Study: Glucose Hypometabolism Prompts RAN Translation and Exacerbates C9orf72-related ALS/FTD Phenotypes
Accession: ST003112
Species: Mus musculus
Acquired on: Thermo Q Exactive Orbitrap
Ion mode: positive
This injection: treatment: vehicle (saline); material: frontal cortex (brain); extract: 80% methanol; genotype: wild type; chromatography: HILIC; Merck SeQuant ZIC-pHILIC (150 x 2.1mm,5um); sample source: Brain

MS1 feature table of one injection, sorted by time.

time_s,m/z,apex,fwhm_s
144,215.125,2.4e5,11
144,645.881,1.9e5,10
144,167.154,1.5e5,14
144,226.164,1.2e5,8
144,558.347,1.2e5,12
144,601.855,1.1e5,14
144,485.311,1.1e5,8
144,194.084,9.3e4,8
144,71.191,5.8e4,10
146,195.185,1.7e5,15
146,164.073,1.5e5,8
146,166.122,1.2e5,15
146,159.157,1.1e5,13
146,180.138,9.5e4,6
146,529.588,9.2e4,10
146,194.153,6.9e4,17
147,284.206,2.5e5,10
147,267.179,2.3e5,12
147,327.200,2.2e5,12
147,502.646,1.5e5,12
147,184.169,9.4e4,39
147,153.138,7.9e4,21
147,539.326,7.3e4,19
147,778.459,6.8e4,10
147,93.501,6.5e4,13
147,214.090,5.4e4,12
148,298.215,1.6e5,27
148,289.161,1.3e5,10
148,225.195,7.7e4,22
148,144.927,6.8e4,64
148,212.164,6.4e4,19
149,182.153,3.5e5,17
149,156.138,2.0e5,14
149,514.320,1.1e5,12
149,168.138,8.6e4,36
149,668.396,8.1e4,5
151,203.138,5.7e4,8
151,214.179,5.3e4,32
151,305.156,5.2e4,8
151,635.389,4.8e4,15
152,283.174,4.5e5,10
152,370.257,2.9e5,13
152,470.294,1.2e5,13
152,211.180,8.7e4,17
152,78.937,5.6e4,12
152,299.219,4.3e4,18
153,344.278,7.5e4,13
153,182.117,5.9e4,21
155,200.236,9.3e4,21
155,196.096,6.8e4,10
155,199.107,5.2e4,9
155,167.117,4.7e4,22
155,169.133,4.1e4,6
156,139.122,1.5e5,18
156,426.268,9.3e4,12
156,389.344,8.2e4,21
156,84.057,6.0e4,120
156,610.182,5.2e4,26
156,728.788,5.0e4,13
157,261.130,1.3e5,8
157,246.242,6.4e4,21
157,286.236,4.1e4,13
158,154.122,1.5e5,13
158,320.293,1.3e5,27
158,300.182,6.7e4,9
158,452.276,6.2e4,8
158,258.278,5.0e4,23
158,186.112,4.9e4,22
158,272.221,4.8e4,27
158,487.975,4.4e4,21
158,248.236,4.3e4,26
160,152.106,1.5e5,21
160,331.203,1.2e5,12
160,198.148,8.3e4,21
160,209.200,6.8e4,19
160,756.447,5.1e4,22
160,150.091,3.8e4,39
161,192.159,2.6e5,12
161,306.278,1.8e5,30
161,382.242,8.6e4,10
161,164.106,5.0e4,14
161,153.102,4.6e4,32
161,207.158,4.5e4,140
161,195.148,4.1e4,14
161,316.247,3.9e4,12
162,172.133,8.8e4,34
162,156.101,8.2e4,29
162,184.133,5.5e4,25
162,114.055,4.6e4,145
162,456.279,3.5e4,10
162,94.065,3.2e4,18
164,210.184,4.2e4,25
164,211.143,3.8e4,31
165,100.075,2.7e5,23
165,218.211,1.7e5,16
165,412.252,3.9e4,9
165,668.396,3.6e4,10
166,217.104,4.0e5,8
166,126.091,7.5e4,25
166,106.065,7.3e4,10
166,137.107,7.2e4,23
166,338.234,7.0e4,12
166,133.085,6.2e4,6
166,204.105,6.1e4,8
166,177.111,5.0e4,8
166,256.155,4.7e4,6
166,185.128,4.1e4,17
166,377.227,4.0e4,26
166,102.066,3.9e4,147
166,233.078,3.4e4,6
167,181.027,1.9e5,31
167,338.216,5.5e4,8
167,258.205,4.5e4,22
167,160.133,3.5e4,10
167,208.127,3.1e4,10
169,128.106,2.2e5,27
169,178.089,1.4e5,8
169,183.112,1.1e5,12
169,272.293,7.8e4,26
169,123.091,7.3e4,18
169,209.138,5.8e4,8
169,130.122,5.5e4,16
169,240.231,5.1e4,26
169,304.174,4.2e4,143
169,186.148,3.8e4,26
169,213.159,3.8e4,145
170,125.107,3.9e5,13
170,104.070,3.5e5,79
170,279.136,1.4e5,9
170,183.149,1.4e5,13
170,228.231,1.3e5,29
170,336.288,1.0e5,23
170,170.117,9.1e4,23
170,172.096,9.1e4,10
170,149.074,6.7e4,12
170,170.153,4.3e4,18
170,296.200,3.0e4,7
171,198.052,4.4e5,8
171,239.078,1.7e5,8
171,246.221,1.2e5,20
171,139.086,9.4e4,13
171,108.068,9.2e4,159
171,322.273,8.8e4,25
171,214.216,5.3e4,23
171,296.134,5.0e4,10
171,186.221,4.7e4,21
171,168.101,4.1e4,29
171,173.091,3.5e4,51
171,320.257,3.0e4,36
171,270.242,2.9e4,10
173,133.076,1.6e5,9
173,305.152,1.0e5,7
173,234.221,9.9e4,18
173,377.315,8.5e4,17
173,279.169,7.9e4,8
173,210.112,5.2e4,7
173,129.102,4.9e4,26
173,376.188,3.2e4,7
174,228.137,3.2e5,10
174,226.179,2.6e5,7
174,245.185,1.7e5,7
174,266.173,1.4e5,13
174,110.060,1.2e5,13
174,288.216,8.5e4,8
174,290.247,6.6e4,22
174,306.241,6.0e4,14
174,300.216,4.8e4,7
174,181.133,4.8e4,10
174,140.081,4.7e4,14
174,227.174,4.6e4,9
174,388.268,4.2e4,9
174,168.113,4.2e4,25
174,246.205,4.2e4,21
174,337.236,3.5e4,8
174,188.127,3.5e4,26
174,109.076,3.3e4,39
174,755.945,3.3e4,21
175,173.078,5.4e5,8
175,278.247,2.5e5,21
175,169.133,2.5e5,9
175,183.076,2.4e5,9
175,323.108,2.0e5,7
175,220.205,1.9e5,25
175,111.091,1.9e5,20
175,134.081,9.8e4,16
175,226.216,8.4e4,35
175,144.101,8.3e4,48
175,172.205,7.2e4,17
175,120.080,7.2e4,38
175,252.158,6.5e4,10
175,232.205,6.4e4,22
175,248.200,6.0e4,21
175,167.154,5.3e4,10
175,342.237,5.1e4,5
175,150.054,4.1e4,20
175,208.132,3.8e4,20
175,335.220,3.8e4,8
175,150.058,3.6e4,8
175,182.081,3.2e4,12
175,181.096,2.5e4,10
177,323.224,4.8e5,7
177,200.200,1.8e5,21
177,165.102,1.3e5,14
177,230.174,1.3e5,9
177,89.059,8.8e4,53
177,112.075,8.3e4,20
177,262.215,6.5e4,52
177,353.231,6.3e4,10
177,274.200,5.3e4,5
177,164.073,5.1e4,12
177,212.164,5.0e4,18
177,248.163,4.8e4,12
177,198.185,4.8e4,29
177,208.205,4.1e4,21
177,180.101,3.5e4,29
177,258.242,2.9e4,20
177,146.117,2.7e4,8
178,308.257,3.5e5,26
179,174.112,3.0e4,14
179,292.226,2.7e4,13
180,90.091,5.0e4,154
180,734.435,3.8e4,25
182,142.159,4.4e4,16
182,133.105,4.0e4,129
183,76.380,4.8e4,17
183,234.184,4.5e4,34
183,756.447,3.4e4,13
184,199.038,2.7e4,28
186,218.189,4.4e4,42
187,184.107,2.7e4,23
188,354.283,2.5e4,15
190,155.117,4.2e5,35
191,96.063,4.8e4,152
191,583.038,3.1e4,13
191,79.989,2.5e4,19
192,152.081,3.2e4,112
192,667.422,2.8e4,14
195,206.190,4.3e5,36
195,251.219,9.9e4,45
196,156.121,4.2e4,29
196,142.097,3.7e4,24
197,298.096,4.3e5,30
197,260.185,1.1e5,57
201,294.241,9.0e4,52
201,76.039,3.4e4,135
201,167.117,3.0e4,45
202,179.063,4.1e4,134
202,106.045,3.5e4,132
202,185.063,3.3e4,18
202,158.963,2.9e4,12
203,79.021,4.6e4,15
203,75.100,2.6e4,104
203,300.091,2.5e4,16
205,276.026,2.7e4,13
205,211.118,2.6e4,21
206,184.060,3.1e5,21
206,224.185,2.5e4,32
207,151.086,5.4e4,52
207,199.990,4.8e4,15
207,247.095,3.2e4,118
207,174.112,2.9e4,43
208,74.096,3.4e5,201
208,220.177,8.9e4,47
208,667.422,2.6e4,7
211,124.052,5.9e5,19
211,120.065,1.2e5,16
211,80.049,9.9e4,159
211,159.112,8.7e4,70
211,79.041,6.1e4,20
211,131.118,4.8e4,30
211,495.816,2.9e4,15
211,507.074,2.8e4,6
211,537.164,2.7e4,38
212,219.173,5.8e5,44
212,230.247,5.0e4,54
212,257.148,2.7e4,40
213,104.070,3.5e5,5
213,185.091,3.7e4,82
213,248.176,2.8e4,27
213,214.144,2.6e4,30
214,97.076,4.7e5,21
214,280.226,3.2e5,48
214,215.157,2.6e5,427
214,146.980,2.2e5,140
214,192.174,1.7e5,26
214,220.169,1.1e5,41
214,234.161,7.1e4,28
214,278.210,6.7e4,63
214,211.126,5.6e4,9
214,123.068,5.1e4,12
214,123.043,3.1e4,23
216,236.200,2.2e5,35
216,123.061,1.9e5,15
216,125.059,1.8e5,19
216,119.060,1.5e5,20
216,124.060,7.2e4,12
216,139.122,6.2e4,28
216,125.055,3.7e4,23
216,231.169,3.7e4,31
216,434.947,3.1e4,11
216,106.049,3.0e4,77
216,138.066,2.9e4,76
216,123.026,2.8e4,9
216,204.174,2.8e4,60
217,161.091,3.9e5,23
217,144.174,1.0e5,23
217,147.055,2.6e4,17
218,144.982,5.3e5,123
218,123.050,5.0e5,19
218,123.051,2.8e5,9
218,123.062,1.6e5,19
218,172.169,9.9e4,118
218,115.050,3.9e4,33
218,193.177,3.2e4,23
218,98.060,2.6e4,76
219,154.049,2.0e5,19
219,393.296,3.3e4,53
219,140.143,3.2e4,32
219,200.237,3.0e4,40
219,127.061,2.6e4,117
219,109.076,2.6e4,89
221,175.047,1.3e5,20
221,216.159,5.0e4,63
221,241.203,4.2e4,64
221,187.180,3.3e4,131
222,177.065,1.9e5,19
222,144.065,1.1e5,27
222,281.229,6.0e4,52
222,136.039,4.4e4,18
222,84.044,4.0e4,148
222,194.190,3.7e4,34
222,162.095,2.9e4,20
223,297.101,9.5e4,34
223,131.081,5.0e4,147
223,97.039,4.8e4,38
223,152.143,2.7e4,26
224,142.086,8.0e4,31
224,157.097,4.6e4,49
224,162.112,3.5e4,26
224,160.096,3.1e4,34
226,150.127,6.2e4,26
226,264.195,5.5e4,36
226,154.086,4.6e4,74
226,115.063,3.1e4,91
226,126.074,2.7e4,25
226,287.060,2.6e4,14
227,150.058,2.7e5,18
227,137.070,8.3e4,21
227,150.077,7.8e4,18
227,206.153,7.1e4,28
227,143.117,5.3e4,28
227,191.081,4.2e4,10
227,208.111,3.2e4,13
228,167.092,2.4e5,20
228,138.054,4.1e4,153
228,158.190,4.0e4,35
230,169.058,3.2e4,12
231,170.092,1.7e5,28
231,224.127,4.5e4,38
232,127.086,3.1e5,21
232,147.076,2.3e5,18
232,154.097,5.8e4,20
232,188.164,3.1e4,29
232,288.190,2.7e4,16
234,158.081,2.6e4,121
235,94.065,3.2e4,126
236,141.102,3.5e5,31
236,178.158,1.8e5,28
236,133.076,6.7e4,21
236,199.107,2.7e4,73
238,186.185,1.0e5,70
238,186.221,3.8e4,36
238,260.257,2.9e4,31
239,126.127,4.8e5,26
239,188.091,3.7e4,19
240,134.071,3.6e4,46
240,193.108,2.7e4,17
244,140.070,4.0e4,43
246,202.216,5.8e4,61
246,192.138,5.8e4,25
246,246.242,4.5e4,59
247,266.210,3.9e5,37
247,206.991,4.1e4,92
247,225.195,2.9e4,84
247,152.106,2.7e4,28
248,140.081,1.7e5,17
248,125.107,5.4e4,36
250,118.122,1.4e5,19
252,207.123,2.4e5,181
252,256.132,7.3e4,31
252,296.221,3.1e4,69
254,191.121,8.0e4,39
254,226.158,3.6e4,33
255,188.143,3.4e4,39
256,170.080,8.9e4,19
256,120.055,8.1e4,153
258,82.048,8.5e4,163
259,164.143,2.9e5,29
259,202.143,3.0e4,76
259,157.169,3.0e4,32
